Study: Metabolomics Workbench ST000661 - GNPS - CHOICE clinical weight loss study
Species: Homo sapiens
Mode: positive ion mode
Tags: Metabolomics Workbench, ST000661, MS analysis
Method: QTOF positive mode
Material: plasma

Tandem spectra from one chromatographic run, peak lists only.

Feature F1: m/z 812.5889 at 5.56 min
{"peak_mz": [184.074, 693.445, 752.513, 754.539, 812.589], "i": [19, 3, 6, 100, 31]}

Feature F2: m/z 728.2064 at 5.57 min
{"peak_mz": [184.074, 709.560], "i": [100, 10]}

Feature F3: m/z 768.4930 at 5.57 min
{"peak_mz": [162.956, 184.073, 310.308, 547.482, 569.448, 709.418, 752.519, 768.495], "i": [2, 8, 3, 1, 6, 20, 3, 100]}

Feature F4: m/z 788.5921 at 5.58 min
{"peak_mz": [184.073, 730.538, 788.588], "i": [19, 100, 24]}

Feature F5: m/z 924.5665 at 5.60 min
{"peak_mz": [184.073, 730.538, 924.567], "i": [13, 100, 26]}

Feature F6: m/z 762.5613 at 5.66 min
{"peak_mz": [184.073, 502.335, 573.492, 579.494, 621.486, 703.487, 704.518, 704.567, 762.557], "i": [11, 1, 3, 2, 11, 2, 3, 1, 100]}

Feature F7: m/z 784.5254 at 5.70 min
{"peak_mz": [184.073, 184.094, 219.174, 597.475, 625.509, 780.554, 782.075], "i": [40, 5, 100, 4, 4, 4, 4]}

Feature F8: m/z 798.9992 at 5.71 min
{"peak_mz": [184.073, 217.018, 411.045], "i": [100, 21, 54]}

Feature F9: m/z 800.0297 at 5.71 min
{"peak_mz": [184.070, 184.087, 476.310, 477.312, 526.342, 800.031], "i": [27, 5, 5, 8, 6, 100]}

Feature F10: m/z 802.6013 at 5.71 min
{"peak_mz": [219.175, 220.178, 619.469, 743.465, 785.531], "i": [100, 44, 25, 23, 21]}

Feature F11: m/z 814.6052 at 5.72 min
{"peak_mz": [184.073, 631.471, 755.458, 756.551, 814.600], "i": [16, 15, 18, 100, 17]}

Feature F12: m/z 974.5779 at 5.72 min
{"peak_mz": [184.073, 780.554, 974.583], "i": [11, 100, 23]}

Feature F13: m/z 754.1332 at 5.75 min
{"peak_mz": [125.004, 184.071, 277.232, 524.323, 619.458, 667.475, 725.557, 726.532], "i": [13, 39, 29, 78, 14, 30, 100, 46]}

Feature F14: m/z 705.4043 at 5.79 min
{"peak_mz": [125.000, 184.073, 185.076, 186.078, 687.573], "i": [4, 100, 31, 11, 3]}

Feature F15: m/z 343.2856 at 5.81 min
{"peak_mz": [60.087, 86.099, 125.000, 166.056, 184.072, 236.239, 256.265, 264.268, 343.287], "i": [4, 9, 13, 4, 100, 14, 23, 85, 30]}

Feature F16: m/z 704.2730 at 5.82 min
{"peak_mz": [125.000, 184.074, 185.076, 685.565], "i": [6, 100, 5, 4]}

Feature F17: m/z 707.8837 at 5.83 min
{"peak_mz": [125.001, 184.073, 185.077, 186.078, 187.081], "i": [3, 100, 37, 27, 7]}

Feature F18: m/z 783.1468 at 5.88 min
{"peak_mz": [125.000, 184.073, 780.090], "i": [5, 100, 5]}

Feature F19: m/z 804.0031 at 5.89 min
{"peak_mz": [146.986, 184.074, 185.082, 220.180, 620.455, 621.494, 744.466, 744.548, 745.462, 745.523, 745.557, 782.558, 783.551, 783.576, 785.639], "i": [3, 100, 6, 4, 21, 3, 11, 5, 14, 11, 61, 23, 3, 41, 7]}

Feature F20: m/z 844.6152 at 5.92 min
{"peak_mz": [162.957, 184.074, 185.078, 264.269, 264.287, 352.153, 408.214, 408.235, 502.492, 520.509, 520.527, 645.475, 645.500, 661.426, 661.456, 719.463, 757.561, 769.462, 778.534, 785.451, 785.592, 786.556, 786.578, 786.620, 804.551, 844.611], "i": [3, 9, 3, 10, 2, 3, 4, 1, 7, 2, 1, 6, 1, 3, 4, 2, 4, 3, 3, 30, 2, 2, 4, 3, 1, 100]}

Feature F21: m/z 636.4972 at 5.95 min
{"peak_mz": [104.108, 184.071, 618.464, 618.479, 634.474, 636.493], "i": [3, 17, 2, 11, 7, 100]}

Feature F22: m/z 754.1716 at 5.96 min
{"peak_mz": [146.983, 184.070, 313.274, 314.275, 478.331, 500.316, 500.331, 529.509, 530.511, 546.525, 547.522, 548.521, 568.499, 569.508, 570.517, 573.490, 585.452, 595.475, 597.486, 598.481, 599.505, 604.385, 624.499, 625.965, 692.493, 693.512, 694.500, 695.458, 695.527, 709.476, 732.498, 735.584, 736.616, 751.575, 752.563, 752.587], "i": [8, 30, 24, 11, 61, 55, 38, 7, 11, 34, 7, 11, 11, 46, 100, 23, 8, 8, 31, 27, 35, 12, 12, 16, 46, 17, 94, 13, 8, 9, 26, 35, 13, 61, 9, 31]}

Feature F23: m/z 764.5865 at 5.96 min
{"peak_mz": [184.073, 337.273, 579.529, 623.503, 706.539], "i": [46, 8, 3, 100, 18]}

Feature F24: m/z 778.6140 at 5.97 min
{"peak_mz": [146.982, 184.073, 185.077, 573.485, 595.471, 719.463, 752.570, 776.080], "i": [8, 19, 5, 14, 89, 100, 4, 5]}

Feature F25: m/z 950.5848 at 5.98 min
{"peak_mz": [184.073, 756.554, 950.583], "i": [15, 100, 24]}

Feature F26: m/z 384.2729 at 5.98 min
{"peak_mz": [86.103, 118.921, 136.932, 162.946, 162.965, 166.064, 180.957, 184.073, 222.018, 262.254, 280.162, 292.310, 322.242, 345.732, 375.268, 375.757, 384.272], "i": [4, 10, 4, 17, 3, 3, 3, 6, 17, 27, 3, 1, 7, 4, 32, 1, 100]}

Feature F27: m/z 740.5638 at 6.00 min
{"peak_mz": [184.073, 556.509, 557.507, 599.502, 680.513, 681.508, 740.562], "i": [19, 1, 2, 28, 2, 5, 100]}

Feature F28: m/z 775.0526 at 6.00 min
{"peak_mz": [125.005, 166.083, 184.073, 185.077, 470.234, 472.254, 472.277, 546.520, 550.337, 599.487, 599.507, 708.463, 754.899, 775.054], "i": [3, 2, 14, 2, 3, 10, 3, 3, 4, 5, 1, 4, 3, 100]}

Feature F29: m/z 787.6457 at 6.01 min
{"peak_mz": [184.072, 185.074, 185.103, 186.074, 187.079, 472.248, 504.345, 524.308, 550.314, 550.344, 551.339, 623.499, 708.456, 709.466, 729.596, 729.632], "i": [67, 10, 6, 14, 13, 20, 14, 5, 5, 5, 11, 25, 24, 8, 100, 11]}

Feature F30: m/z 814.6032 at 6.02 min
{"peak_mz": [184.072, 184.093, 185.084, 337.256, 476.312, 526.329, 549.480, 551.320, 586.329, 621.482, 673.515, 673.541, 745.463, 754.556, 756.510, 756.550, 756.599, 756.619], "i": [40, 4, 4, 5, 7, 6, 6, 6, 3, 19, 13, 7, 15, 6, 4, 100, 4, 6]}

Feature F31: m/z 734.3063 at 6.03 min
{"peak_mz": [124.999, 184.073, 185.076, 186.081], "i": [7, 100, 22, 5]}

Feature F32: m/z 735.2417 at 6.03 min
{"peak_mz": [86.100, 98.988, 125.003, 184.074, 184.089, 185.076, 186.073, 186.085], "i": [4, 5, 8, 100, 14, 41, 13, 4]}

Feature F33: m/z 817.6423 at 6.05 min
{"peak_mz": [86.100, 184.073, 185.076, 419.269, 478.330, 550.330, 604.544, 623.519, 633.486, 645.483, 745.470, 746.563, 769.472, 804.579, 806.576, 807.553, 808.577, 808.608, 809.604], "i": [11, 91, 7, 3, 20, 38, 6, 6, 5, 20, 7, 13, 33, 7, 100, 5, 26, 3, 5]}

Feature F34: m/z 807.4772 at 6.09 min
{"peak_mz": [125.001, 184.075, 185.077, 805.010], "i": [6, 100, 26, 11]}

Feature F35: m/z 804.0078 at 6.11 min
{"peak_mz": [86.098, 125.000, 184.072, 185.078, 782.558, 782.583, 783.566, 783.591], "i": [4, 3, 100, 16, 11, 7, 6, 6]}

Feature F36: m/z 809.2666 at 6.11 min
{"peak_mz": [124.999, 184.073, 185.077, 186.077, 794.583, 806.029, 806.566, 807.020, 807.585], "i": [8, 100, 19, 7, 3, 5, 3, 3, 5]}

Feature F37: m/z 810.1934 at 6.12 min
{"peak_mz": [125.000, 184.073, 185.075, 186.079, 616.170, 806.986, 807.047], "i": [4, 100, 18, 9, 3, 4, 4]}

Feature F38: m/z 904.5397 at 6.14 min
{"peak_mz": [478.329, 627.528, 844.525, 904.532], "i": [6, 4, 8, 100]}

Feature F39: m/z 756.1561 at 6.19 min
{"peak_mz": [124.999, 184.073, 184.092], "i": [6, 100, 29]}

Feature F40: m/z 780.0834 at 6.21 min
{"peak_mz": [184.073, 185.083, 758.604, 759.585], "i": [100, 4, 9, 83]}
